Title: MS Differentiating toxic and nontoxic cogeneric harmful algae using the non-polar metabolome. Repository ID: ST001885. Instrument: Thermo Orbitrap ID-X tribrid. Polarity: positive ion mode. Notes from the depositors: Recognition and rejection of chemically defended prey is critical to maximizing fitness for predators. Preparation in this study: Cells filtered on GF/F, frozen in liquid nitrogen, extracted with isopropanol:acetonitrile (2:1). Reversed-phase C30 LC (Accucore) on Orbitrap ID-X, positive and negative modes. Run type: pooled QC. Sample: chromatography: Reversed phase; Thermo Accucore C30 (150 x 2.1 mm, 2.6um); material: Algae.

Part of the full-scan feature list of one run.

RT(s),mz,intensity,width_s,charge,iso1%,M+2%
489,683.601,1.6e7,4,1,46,9
489,1383.220,1.1e7,3,1,102,43
489,728.659,9.0e6,4,1,50,14
490,700.627,2.1e8,4,1,47,10
490,820.739,1.2e8,6,1,57,16
490,870.755,4.7e7,4,1,58,-
490,770.706,4.6e7,4,1,55,13
490,998.817,1.6e7,4,1,71,27
490,1074.848,1.3e7,4,1,74,28
490,890.817,1.1e7,5,1,59,22
490,705.583,1.0e7,5,1,48,11
490,904.833,7.5e6,5,1,61,19
490,1503.333,6.2e6,3,1,100,46
491,1048.833,5.2e7,4,1,76,30
494,898.786,1.0e7,2,-,-,-
494,873.774,1.0e8,6,1,29,6
494,942.848,2.0e7,4,1,62,23
494,956.864,1.1e7,5,1,67,26
494,1100.864,8.6e6,4,1,71,35
494,1019.883,5.9e6,7,1,42,-
496,922.786,7.7e8,6,1,68,23
496,846.755,1.7e8,6,1,53,17
496,872.770,1.7e8,6,-,-,-
496,948.801,1.5e8,6,1,65,19
496,1777.520,1.4e7,5,1,102,73
496,1018.880,8.6e6,7,-,-,-
496,1008.886,7.6e6,6,1,23,-
496,1853.553,5.8e6,4,1,139,101
496,931.852,5.7e6,7,1,33,13
496,1032.895,5.0e6,7,1,73,-
497,992.864,4.4e7,6,1,75,25
497,1006.880,2.3e7,7,-,-,-
497,1827.538,1.9e7,4,1,141,94
497,1751.507,1.4e7,4,1,121,86
497,927.741,8.8e6,8,1,70,-
497,1725.491,6.6e6,4,1,116,69
498,896.770,3.3e8,6,1,66,21
498,1801.522,2.0e7,4,1,121,95
498,1775.507,6.8e6,3,1,141,-
498,1007.883,1.7e7,7,-,-,-
498,916.834,1.3e7,7,1,66,20
498,930.848,7.2e6,7,-,-,-
499,966.848,3.3e7,5,1,73,24
499,980.864,1.6e7,5,1,69,28
499,870.755,7.2e6,4,1,58,-
499,901.726,7.2e6,7,1,65,23
501,974.817,4.7e7,4,1,71,25
502,998.817,8.7e6,4,1,75,23
503,478.389,5.2e6,7,1,31,-
504,924.801,4.1e7,4,1,65,21
504,950.817,5.0e6,3,1,70,18
505,898.786,1.6e7,4,1,64,20
505,1000.833,6.5e6,4,1,71,26
505,872.770,2.4e7,4,1,58,19
506,853.725,9.6e6,11,1,67,18
508,918.848,4.3e7,6,1,62,18
508,932.864,2.4e7,6,1,63,22
508,876.801,8.4e6,6,1,75,19
508,1658.446,4.9e6,6,1,145,67
508,848.770,5.1e8,6,1,60,17
508,1653.491,5.6e7,4,1,118,76
508,1679.506,2.4e7,4,1,114,65
508,549.488,5.2e6,5,1,44,-
508,1633.434,5.1e6,5,1,70,-
509,822.755,5.8e8,5,1,56,15
509,892.833,5.0e7,6,1,60,22
509,1627.476,4.6e7,4,1,116,73
509,906.848,2.8e7,6,1,64,18
509,827.710,9.9e6,7,1,59,18
509,1601.460,9.7e6,4,1,106,58
510,796.739,5.5e7,5,1,54,16
510,866.817,7.3e6,5,1,53,15
511,900.801,7.1e6,3,1,57,13
512,874.786,1.4e8,4,1,63,16
512,944.864,1.4e7,4,1,59,18
512,958.880,8.1e6,4,1,68,19
513,898.786,1.3e7,4,1,61,-
513,879.741,5.8e6,12,1,71,18
513,972.802,5.3e6,4,1,75,-
517,1154.911,4.2e7,4,1,88,38
517,1128.895,2.9e7,4,1,84,36
519,900.802,9.0e6,6,1,56,11
519,910.823,8.2e6,5,1,71,23
520,876.793,1.6e7,6,1,19,-
520,884.807,9.7e6,4,1,57,21
520,950.817,6.0e7,5,1,68,21
520,944.864,9.9e6,5,-,-,-
521,924.802,1.8e8,4,1,64,22
521,994.880,1.3e7,4,1,67,25
521,1008.895,8.6e6,5,1,63,23
522,929.757,1.1e7,5,1,59,22
524,1028.864,5.6e6,4,1,67,25
525,1002.848,7.2e7,4,1,74,27
525,1007.803,5.9e6,4,1,73,24
525,976.833,2.9e7,5,1,73,25
526,478.389,6.0e6,20,1,33,-
527,714.619,1.6e7,3,1,52,13
530,902.817,3.5e7,4,1,60,21
530,881.756,1.2e7,8,1,65,19
530,900.802,5.7e6,4,1,56,-
531,946.880,5.2e7,6,1,67,23
531,960.895,2.8e7,6,1,68,25
532,876.802,5.2e8,6,1,64,18
532,1735.569,3.1e7,4,1,112,68
532,1709.554,4.2e7,4,1,124,75
533,882.790,9.5e6,5,1,62,19
534,850.786,4.4e8,6,1,60,18
534,920.864,4.4e7,6,1,70,21
534,1683.538,2.7e7,4,1,116,73
534,934.880,2.3e7,6,1,67,22
535,824.771,3.3e7,5,1,55,16
536,855.741,1.1e7,7,1,62,20
536,936.838,6.0e6,4,1,77,25
539,1170.963,5.8e6,7,1,85,37
541,1156.927,6.6e6,4,1,90,37
545,978.848,2.1e7,4,1,71,21
546,902.817,3.0e7,5,1,61,19
546,957.788,5.7e6,5,1,72,23
547,952.833,6.3e7,4,1,68,24
547,1022.911,4.7e6,4,1,67,27
551,1004.864,6.6e6,5,1,74,27
554,756.666,6.9e6,4,1,59,17
556,904.833,2.4e7,4,1,62,15
557,878.818,2.6e8,4,1,61,19
557,948.895,2.3e7,4,1,66,22
557,962.911,1.6e7,5,1,66,24
557,883.772,1.3e7,5,1,62,20
557,1739.601,6.5e6,4,1,130,75
559,852.802,2.2e7,4,1,57,16
560,1006.895,9.6e6,3,1,74,30
562,1122.964,5.5e6,13,1,80,-
565,1124.979,8.5e6,4,1,81,24
566,980.864,2.0e7,3,1,67,24
566,930.849,1.5e7,3,1,63,21
566,836.807,9.8e6,3,1,56,17
566,890.854,6.5e6,3,1,61,17
566,1177.010,5.1e6,6,1,87,-
566,810.791,9.4e6,4,1,55,17
567,1032.896,4.9e6,4,1,73,30
568,1150.995,7.7e6,8,1,81,32
569,932.864,8.7e6,6,1,64,16
569,956.864,5.7e6,4,1,68,26
570,906.849,1.0e8,3,1,64,20
570,976.927,8.2e6,4,1,68,24
570,990.942,6.4e6,4,1,70,22
570,1076.979,5.6e6,5,1,69,28
571,880.833,1.1e7,3,1,61,19
572,1319.234,5.7e6,3,1,97,62
573,391.284,8.8e6,93,1,26,3
574,1034.911,1.1e7,4,1,68,27
575,1008.895,3.2e7,3,1,76,28
575,958.880,2.1e7,4,1,70,25
577,1105.010,9.6e6,4,1,86,31
579,934.880,3.3e7,4,1,64,21
580,908.864,7.7e6,4,1,61,20
581,960.895,6.7e6,4,1,69,19
584,1133.042,5.4e6,4,1,81,33
588,962.911,2.8e7,3,1,68,23
614,478.389,9.8e6,166,1,32,-
614,492.405,4.9e6,144,-,-,-
